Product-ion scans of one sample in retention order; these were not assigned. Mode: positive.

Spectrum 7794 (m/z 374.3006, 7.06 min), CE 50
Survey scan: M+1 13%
72.234 0.90
72.363 0.96
85.533 0.85
100.694 1.00
128.046 0.83
148.714 0.93
153.375 0.90
247.076 0.94

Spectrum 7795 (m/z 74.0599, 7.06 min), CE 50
46.065 1.00
74.060 0.06

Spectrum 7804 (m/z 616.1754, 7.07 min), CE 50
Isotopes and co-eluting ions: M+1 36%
66.917 0.05
239.958 0.05
468.107 0.06
482.116 0.08
483.127 0.14
497.141 0.60
498.150 0.79
506.855 0.05
557.162 0.79
616.176 1.00

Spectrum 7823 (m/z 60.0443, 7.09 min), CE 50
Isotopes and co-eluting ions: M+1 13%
42.034 0.02
43.018 0.34
60.044 1.00

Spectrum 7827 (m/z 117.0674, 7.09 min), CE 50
70.065 0.28
71.068 1.00

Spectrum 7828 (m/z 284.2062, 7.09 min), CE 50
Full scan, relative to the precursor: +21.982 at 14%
50.396 0.91
59.884 0.82
82.199 0.87
94.690 0.81
101.690 0.91
125.706 0.84
133.566 0.93
268.136 1.00

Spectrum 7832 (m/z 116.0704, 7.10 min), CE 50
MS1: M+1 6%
70.065 1.00
116.071 0.36

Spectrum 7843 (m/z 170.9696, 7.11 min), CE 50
46.065 1.00
72.044 0.55
83.085 0.28
89.071 0.61

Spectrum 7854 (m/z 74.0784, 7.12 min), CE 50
46.065 0.69
56.049 0.03
74.079 1.00

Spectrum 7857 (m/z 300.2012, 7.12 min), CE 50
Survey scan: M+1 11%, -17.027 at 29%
88.366 0.79
97.482 0.87
200.465 1.00
250.230 0.94
262.550 0.89
267.620 0.86

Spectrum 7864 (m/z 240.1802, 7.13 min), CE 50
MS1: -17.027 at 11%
58.065 1.00
67.908 0.63
75.995 0.52
89.060 0.59
101.078 0.56

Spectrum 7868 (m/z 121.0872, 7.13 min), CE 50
74.078 1.00
121.087 0.28

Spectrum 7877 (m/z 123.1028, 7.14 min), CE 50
59.068 0.20
74.079 0.46
74.938 0.09
76.094 1.00
80.049 0.28

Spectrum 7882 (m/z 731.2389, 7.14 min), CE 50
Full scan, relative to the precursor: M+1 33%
203.882 0.14
379.239 0.15
497.143 0.28
498.151 0.54
557.159 0.68
616.172 1.00
653.522 0.16

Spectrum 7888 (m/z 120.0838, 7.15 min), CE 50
42.902 0.03
73.075 1.00
74.079 0.90
120.084 0.49

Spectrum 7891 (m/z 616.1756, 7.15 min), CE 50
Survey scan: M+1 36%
229.059 0.05
287.990 0.05
467.093 0.06
468.106 0.08
483.126 0.17
497.142 0.62
498.149 0.82
557.162 0.90
616.176 1.00

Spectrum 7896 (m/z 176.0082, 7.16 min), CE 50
57.034 0.23
58.065 0.30
60.081 1.00
71.049 0.51

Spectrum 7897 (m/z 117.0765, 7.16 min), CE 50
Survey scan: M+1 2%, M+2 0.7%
70.065 0.27
71.068 1.00
117.074 0.36

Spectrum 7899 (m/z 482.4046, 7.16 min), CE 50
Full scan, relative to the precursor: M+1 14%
89.060 1.00
95.027 0.58
275.202 0.65
384.811 0.64

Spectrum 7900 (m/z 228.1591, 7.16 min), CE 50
53.054 0.21
117.979 0.18
148.178 0.19
168.138 0.32
175.837 0.22
228.158 1.00

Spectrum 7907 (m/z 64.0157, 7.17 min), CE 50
40.693 0.76
41.395 0.93
41.750 0.76
43.330 0.77
43.508 0.87
43.515 0.76
44.903 0.87
45.990 0.84
50.545 0.75
50.936 0.73
51.510 0.80
51.594 0.79
52.748 0.88
54.370 0.72
56.362 0.85
56.494 1.00
58.041 0.98
58.541 0.96
60.106 0.79
60.155 0.81
60.907 0.74
61.946 0.70

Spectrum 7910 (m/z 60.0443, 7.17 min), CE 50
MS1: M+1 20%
42.034 0.02
43.018 0.35
60.044 1.00

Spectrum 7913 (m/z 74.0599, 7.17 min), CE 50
46.065 1.00

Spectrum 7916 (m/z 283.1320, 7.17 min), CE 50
52.097 0.63
56.677 0.75
59.475 0.72
82.232 0.64
146.651 0.63
168.070 1.00
218.558 0.60

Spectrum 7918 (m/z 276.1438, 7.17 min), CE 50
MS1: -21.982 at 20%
54.051 0.71
69.313 0.59
70.365 0.60
70.611 0.62
85.028 1.00
98.667 0.57
99.794 0.63

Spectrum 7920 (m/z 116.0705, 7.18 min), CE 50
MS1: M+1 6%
70.065 1.00
116.071 0.35

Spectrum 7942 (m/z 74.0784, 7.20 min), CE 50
46.065 1.00

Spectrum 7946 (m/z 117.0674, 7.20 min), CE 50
70.065 0.27
71.068 1.00
100.112 0.03

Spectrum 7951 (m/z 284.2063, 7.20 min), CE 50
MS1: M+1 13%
50.725 0.99
54.393 0.86
73.398 0.86
78.107 0.94
94.283 0.88
126.105 1.00
204.014 0.96

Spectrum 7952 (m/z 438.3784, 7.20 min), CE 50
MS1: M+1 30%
50.977 0.65
57.002 0.61
65.992 0.67
68.010 0.65
70.900 0.66
75.923 0.62
82.069 0.62
88.031 0.65
89.060 1.00
96.126 0.77
98.038 0.74
98.045 0.66
110.883 0.66
122.841 0.68
128.994 0.60
182.942 0.61
201.135 0.62
205.974 0.59
215.172 0.69
254.235 0.61
272.109 0.60
278.202 0.68
297.351 0.63
317.068 0.60
335.089 0.65
391.350 0.72
399.435 0.62
406.939 0.65

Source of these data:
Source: Homo sapiens (uninfected)
Instrument: Thermo Orbitrap Exploris 240
Health: uninfected
Material: red blood cells
Dose: 41 µM
Time: 12 h
This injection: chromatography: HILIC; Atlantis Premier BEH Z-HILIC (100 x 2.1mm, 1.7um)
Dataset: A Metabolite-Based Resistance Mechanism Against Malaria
